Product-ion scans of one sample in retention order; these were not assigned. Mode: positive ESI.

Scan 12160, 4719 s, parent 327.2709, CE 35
strong (>30%): 310.275
medium (5-30%): 309.243 250.222 228.158
weak (<5%): 214.101 213.108 282.337 292.287 249.265 111.088 128.990 311.222 155.033 143.979 227.081 108.975 143.034

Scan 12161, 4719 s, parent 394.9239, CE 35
strong (>30%): 377.176
weak (<5%): 348.277 335.070 385.676 301.276 337.081 349.302 366.352

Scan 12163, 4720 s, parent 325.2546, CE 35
strong (>30%): 269.222 307.312 268.198
medium (5-30%): 247.272 109.085 171.059
weak (<5%): 123.047 169.108 95.062 197.193 211.179 225.225 279.228 183.170 289.139 155.047 131.087 143.020 151.167 243.112 283.310 157.050

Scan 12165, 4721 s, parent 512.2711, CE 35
strong (>30%): 494.166 495.302 489.557
medium (5-30%): 382.133 503.353 325.324 389.328 490.797 295.769 225.009 476.258 465.769 340.672 496.800 456.409 347.789 330.328 385.290 491.834 440.249 416.279 340.036

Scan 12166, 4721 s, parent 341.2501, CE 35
strong (>30%): 323.287 324.311
medium (5-30%): 314.382 247.279 121.051 135.000
weak (<5%): 109.050 146.995 217.072 305.269 161.079 175.096 248.271 231.170 149.100 151.076

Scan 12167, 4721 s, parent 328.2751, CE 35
strong (>30%): 310.283
medium (5-30%): 309.298 250.232
weak (<5%): 128.928 214.092 299.317 292.096 213.163 129.908 228.119 227.072 287.074

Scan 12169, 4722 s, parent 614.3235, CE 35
strong (>30%): 596.318 595.519 597.509
medium (5-30%): 567.654 568.307 444.179 582.918 377.337 605.704 612.074 307.383 399.336 509.119 572.761 395.426 604.828 578.502 411.783 367.378 571.318 553.305 415.459

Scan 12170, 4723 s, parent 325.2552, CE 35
strong (>30%): 269.198 307.326 268.149
medium (5-30%): 108.972 171.114 123.141
weak (<5%): 297.246 169.121 185.051 225.122 157.075 211.143 279.102 95.055 212.995 237.103 183.101 197.227 137.159 289.263 283.177 212.215

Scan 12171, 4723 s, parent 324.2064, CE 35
strong (>30%): 268.166
weak (<5%): 212.109

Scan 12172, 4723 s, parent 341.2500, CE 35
strong (>30%): 323.309 324.275
medium (5-30%): 135.078 247.279
weak (<5%): 121.114 109.096 146.959 161.060 248.205 313.712 217.203 203.145 149.174 173.031 305.355 231.158

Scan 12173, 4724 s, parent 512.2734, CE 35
strong (>30%): 494.132
medium (5-30%): 449.277 452.407 495.206 493.184 467.769 319.136 471.186 476.220 451.465 484.216 474.273 259.298 281.872 490.471 383.172 390.698 310.293 309.383 369.137 399.957 466.410

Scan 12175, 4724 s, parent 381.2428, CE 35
strong (>30%): 363.291
weak (<5%): 362.308

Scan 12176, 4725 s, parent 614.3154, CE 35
strong (>30%): 596.304 595.402 578.706 567.906 395.430
medium (5-30%): 555.230 311.716 556.847 604.683 309.263 228.858 481.808 542.985 307.151 456.849 409.004 483.516 541.581 396.478 427.363 443.237 597.283

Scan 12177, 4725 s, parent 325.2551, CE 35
strong (>30%): 269.190 307.305
medium (5-30%): 247.207 109.058 211.198 279.262 225.096
weak (<5%): 171.072 95.047 123.131 197.185 185.069 157.175 143.047 183.094 289.311 135.111 159.019 151.099 137.061 110.973 149.022

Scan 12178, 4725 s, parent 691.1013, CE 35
strong (>30%): 672.515 673.344
medium (5-30%): 682.991 238.119 681.868 475.393 680.838 630.231 523.390 375.357 557.656 663.865 437.463 569.313 647.291 662.860 632.264 477.840 480.765 563.688 643.576 635.145

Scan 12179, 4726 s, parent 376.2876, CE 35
strong (>30%): 358.318 341.214 359.036
medium (5-30%): 367.195 284.234 296.091 344.307 327.121 333.173 276.171 314.332 195.173 266.310 283.343 269.305 260.268 335.167 287.351 316.155 248.248 155.147 225.147

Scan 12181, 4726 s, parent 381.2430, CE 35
strong (>30%): 363.342

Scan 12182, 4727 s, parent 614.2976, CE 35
strong (>30%): 596.311 595.480 395.459 307.306 553.349
medium (5-30%): 533.203 597.121 567.544 508.349 590.853 570.429 522.155 396.312 581.212 454.453 377.279 540.692 582.836 379.432 413.126 440.825 393.417

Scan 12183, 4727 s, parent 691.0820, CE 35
strong (>30%): 672.384 673.210 681.432 645.204 660.294 653.179
medium (5-30%): 667.659 657.272 618.531 617.523 654.915 595.788 509.568 516.690 503.293 458.239 577.556 624.497 662.743 673.997 267.324 313.184

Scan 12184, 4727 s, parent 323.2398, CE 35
strong (>30%): 305.285 245.287
medium (5-30%): 287.228 183.112 121.126 149.137 135.128 277.254 197.170 169.028 265.145 281.190 185.096 163.109 155.055 181.089 95.039 263.299 295.252 133.154 147.176 156.992

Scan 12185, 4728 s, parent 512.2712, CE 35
strong (>30%): 494.310 493.320 480.464
medium (5-30%): 311.167 466.432 399.240 390.919 476.509 391.912 456.134 298.156 495.312 388.281 321.383 279.246 291.366 356.351 295.231 262.980 452.553 451.470 347.354

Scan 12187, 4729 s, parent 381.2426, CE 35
strong (>30%): 363.303
weak (<5%): 335.261

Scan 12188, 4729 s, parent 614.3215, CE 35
strong (>30%): 596.300 595.373 554.490 581.816
medium (5-30%): 572.927 597.392 578.471 567.773 310.906 537.676 525.472 569.867 527.420 395.406 553.555 570.545 437.747 473.918 511.196 469.122 309.124 605.464

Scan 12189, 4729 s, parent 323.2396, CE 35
strong (>30%): 305.300
medium (5-30%): 245.170 121.007 135.018 149.079 183.112 171.138 168.955 106.969 287.279 239.165 277.260 197.174 246.722 217.107 167.088 209.038 279.213 133.147 155.128 265.169 147.045

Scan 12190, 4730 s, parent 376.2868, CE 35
strong (>30%): 358.370 341.286 359.419 330.392 331.346 334.946
medium (5-30%): 318.977 312.906 236.005 298.293 332.261 311.312 355.714 276.201 343.230 368.118 271.968 305.272 334.277 367.341 277.169 313.984

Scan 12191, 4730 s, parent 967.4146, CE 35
strong (>30%): 949.056 944.059 799.619 821.375 497.590 931.265
medium (5-30%): 940.195 536.531 845.410 672.746 929.107 868.837 812.541 685.924 656.876 902.968 906.609 913.717 430.870 896.541 675.899 695.634

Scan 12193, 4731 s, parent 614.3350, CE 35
strong (>30%): 596.451 595.692 597.318
medium (5-30%): 395.423 567.774 578.188 287.294 604.703 415.374 581.466 509.609 493.240 409.739 574.021 555.590 582.553 568.399 486.594 558.151 255.959 425.399 565.096

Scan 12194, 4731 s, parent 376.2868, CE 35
strong (>30%): 358.376 359.204 341.212 344.287 357.399
medium (5-30%): 367.830 302.286 284.993 340.204 296.909 337.342 283.052 327.326 333.170 347.922 224.224 346.775 248.276 197.132 300.349 282.222 207.093

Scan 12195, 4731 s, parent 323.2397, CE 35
strong (>30%): 305.248 247.311 245.292
medium (5-30%): 149.124 183.147 287.296 197.140 121.033 135.152 169.049 267.208 265.313 205.248 94.948 157.122 277.297 195.203 209.074 133.049 185.100 163.116 147.174

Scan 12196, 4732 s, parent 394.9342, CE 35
strong (>30%): 377.382
medium (5-30%): 376.340 348.341 349.250
weak (<5%): 337.333 237.271 363.366 307.322 335.361 283.265 300.948 353.120 385.403 364.261

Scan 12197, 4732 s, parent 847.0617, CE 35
strong (>30%): 828.363 829.094
medium (5-30%): 824.560 529.245 829.854 833.053 807.058 817.678 800.736 775.691 713.856 653.391 796.604 810.215 803.774 674.390 843.180 802.652 367.301 614.683 808.279 792.409

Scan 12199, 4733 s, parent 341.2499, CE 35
strong (>30%): 323.275
weak (<5%): 135.047 121.021 149.140 305.326 217.220

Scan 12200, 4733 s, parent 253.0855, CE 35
strong (>30%): 151.039 235.149
medium (5-30%): 238.081 225.169 217.206 128.985 195.073 197.196 212.062 175.170 165.077
weak (<5%): 177.111 152.001 123.081 209.236 234.099 239.098 99.050 103.048 193.096 211.103 141.012

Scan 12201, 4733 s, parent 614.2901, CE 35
strong (>30%): 595.476 596.346
medium (5-30%): 585.876 597.430 581.672 569.444 567.677 544.150 578.287 590.915 525.454 555.793 553.406 587.217 465.384 509.286 331.252 478.163 476.500 505.441 605.334 568.398

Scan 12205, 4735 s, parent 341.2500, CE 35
strong (>30%): 323.286
weak (<5%): 135.041 121.021 305.326 149.191 147.059

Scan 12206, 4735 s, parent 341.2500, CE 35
strong (>30%): 325.311
weak (<5%): 307.322

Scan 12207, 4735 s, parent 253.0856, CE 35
strong (>30%): 150.952
medium (5-30%): 225.143 235.265 238.075 129.086 211.119 197.163 151.899 155.163 135.013 133.021
weak (<5%): 217.142 175.091 94.947 195.137 212.017 122.910 138.961 232.133 109.058 193.016 239.132

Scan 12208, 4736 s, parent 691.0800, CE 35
strong (>30%): 673.343 672.434 644.302
medium (5-30%): 533.315 655.282 477.389 676.157 253.148 519.214 400.436 623.678 589.571 479.893 391.140 649.913 314.242 367.448 582.020 340.400 674.031 645.170 439.306

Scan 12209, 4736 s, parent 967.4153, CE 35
strong (>30%): 949.057 958.634 899.698 499.492 827.696 621.696 950.525 727.300 923.470
medium (5-30%): 757.712 685.591 927.285 862.448 892.705 911.038 775.482 766.995 448.286 463.484 921.367 868.584 780.427

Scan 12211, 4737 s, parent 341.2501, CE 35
strong (>30%): 323.264
weak (<5%): 135.013 121.099 149.125 231.109 245.271

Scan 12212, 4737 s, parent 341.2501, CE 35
strong (>30%): 325.311
medium (5-30%): 324.316
weak (<5%): 307.253

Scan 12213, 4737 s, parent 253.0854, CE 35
strong (>30%): 151.019 234.972
medium (5-30%): 225.138 238.165 211.177 197.181 217.213 151.985 128.983 232.140 175.007 183.145 194.091 239.050
weak (<5%): 167.127 224.149 212.076 118.943 154.190 210.238 121.102 99.106

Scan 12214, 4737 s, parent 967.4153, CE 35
strong (>30%): 948.940 952.590 930.544 944.681 949.754 929.277 516.257
medium (5-30%): 685.888 907.782 862.787 461.448 580.559 850.893 936.909 684.385 888.346 922.032 921.347 577.601 713.541 337.010 877.248

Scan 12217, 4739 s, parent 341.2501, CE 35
strong (>30%): 325.311
medium (5-30%): 314.382
weak (<5%): 307.352

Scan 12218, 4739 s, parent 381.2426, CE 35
strong (>30%): 365.302
medium (5-30%): 364.402 341.915
weak (<5%): 347.304 325.304 341.162 366.359 367.286 307.188

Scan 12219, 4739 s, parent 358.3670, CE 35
strong (>30%): 340.347
medium (5-30%): 341.408
weak (<5%): 314.374 106.098

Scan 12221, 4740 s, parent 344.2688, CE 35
strong (>30%): 325.282 326.331
weak (<5%): 308.252 334.846 307.275 282.325

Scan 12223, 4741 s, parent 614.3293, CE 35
strong (>30%): 596.472 595.452 567.849 331.151 578.515
medium (5-30%): 516.405 395.308 581.725 591.488 571.240 406.916 262.162 543.417 308.978 425.375 397.284 585.486 501.122 597.504 310.053 568.478 377.304

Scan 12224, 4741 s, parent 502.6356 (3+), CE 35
strong (>30%): 485.317 484.364
medium (5-30%): 494.568 445.606 480.574 472.472 459.199 431.243 467.380 466.472 414.282 457.068 460.807 355.875 516.858 456.184 202.975 719.541 1106.121 490.444 471.175 294.206

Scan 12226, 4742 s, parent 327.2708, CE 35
strong (>30%): 310.306
medium (5-30%): 309.246 299.307 228.195 249.176
weak (<5%): 214.218 282.308 213.188 227.150 281.268 95.049 286.261

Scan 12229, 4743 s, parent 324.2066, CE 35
strong (>30%): 268.172
weak (<5%): 212.178

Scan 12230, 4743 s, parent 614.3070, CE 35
strong (>30%): 596.279 597.317 595.269
medium (5-30%): 265.307 553.322 573.292 605.675 575.649 525.477 601.031 577.688 585.615 567.899 345.233 305.288 581.599 335.402 464.231 569.322 443.293 550.266 355.200

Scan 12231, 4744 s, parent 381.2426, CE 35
strong (>30%): 365.336 364.381
medium (5-30%): 341.919
weak (<5%): 374.832 337.413 347.300 325.221 339.188

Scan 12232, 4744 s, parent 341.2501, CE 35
strong (>30%): 323.304 324.309
medium (5-30%): 247.279
weak (<5%): 135.073 161.020 121.059 217.079 175.163 147.046 109.093 231.165 305.311 149.043 248.275 123.124 245.153 306.357

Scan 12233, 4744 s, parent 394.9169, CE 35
strong (>30%): 377.378
medium (5-30%): 376.295 348.353 385.765 187.177
weak (<5%): 309.250 349.399 338.329 263.254 281.271 372.283 353.314 380.195 341.402 335.327 265.334 295.302 367.107 210.115 337.334 235.013

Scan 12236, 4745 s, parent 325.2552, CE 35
strong (>30%): 269.189 307.224
medium (5-30%): 268.173 247.292 170.966 109.031
weak (<5%): 135.145 95.078 225.190 129.072 123.077 211.105 157.082 289.199 137.093 185.116 155.025 142.979 149.136 151.094 197.225 121.136

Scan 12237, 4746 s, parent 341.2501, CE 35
strong (>30%): 323.260 324.305
medium (5-30%): 247.245
weak (<5%): 121.072 134.994 149.136 160.972 217.101 146.974 109.034 231.223 175.025 305.229 203.087 245.254

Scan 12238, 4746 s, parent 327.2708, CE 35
strong (>30%): 310.263
medium (5-30%): 309.257 250.230 214.176 249.075
weak (<5%): 299.251 130.032 228.231 227.103 129.033 169.104 213.060 311.383 143.139 291.213 155.054 300.328

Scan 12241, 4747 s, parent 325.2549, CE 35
strong (>30%): 269.200 268.270
medium (5-30%): 247.226 109.067 211.175 171.048 289.295 151.103 169.063 95.021
weak (<5%): 184.775 123.070 183.046 155.011 209.214 157.035 135.150 306.729 237.200 225.183 197.136 143.030

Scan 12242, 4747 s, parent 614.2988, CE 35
strong (>30%): 596.355 595.520 517.065 605.384
medium (5-30%): 589.576 597.215 588.054 577.953 588.722 357.137 509.407 554.533 527.444 539.521 481.281 602.021 413.426 567.602 350.916 576.287 468.418 591.454

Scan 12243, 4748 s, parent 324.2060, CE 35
strong (>30%): 268.162
weak (<5%): 212.135

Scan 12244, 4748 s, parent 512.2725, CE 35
strong (>30%): 494.173 493.414 476.474
medium (5-30%): 503.866 480.221 471.254 492.290 367.739 465.999 500.903 495.313 490.444 197.106 409.245 441.372 437.502 453.703 452.460 256.185 359.332
weak (<5%): 369.953 424.512

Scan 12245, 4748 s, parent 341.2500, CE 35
strong (>30%): 323.298 324.359
weak (<5%): 135.097 121.146 161.094 248.300 147.024 231.154 109.080 149.084 305.207 175.067 189.010 306.324 299.314 203.104 245.174

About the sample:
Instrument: LTQ-FT (Thermo Fisher Scientific)
Run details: blank or medium control
Dataset: LC-MS analysis of parsley
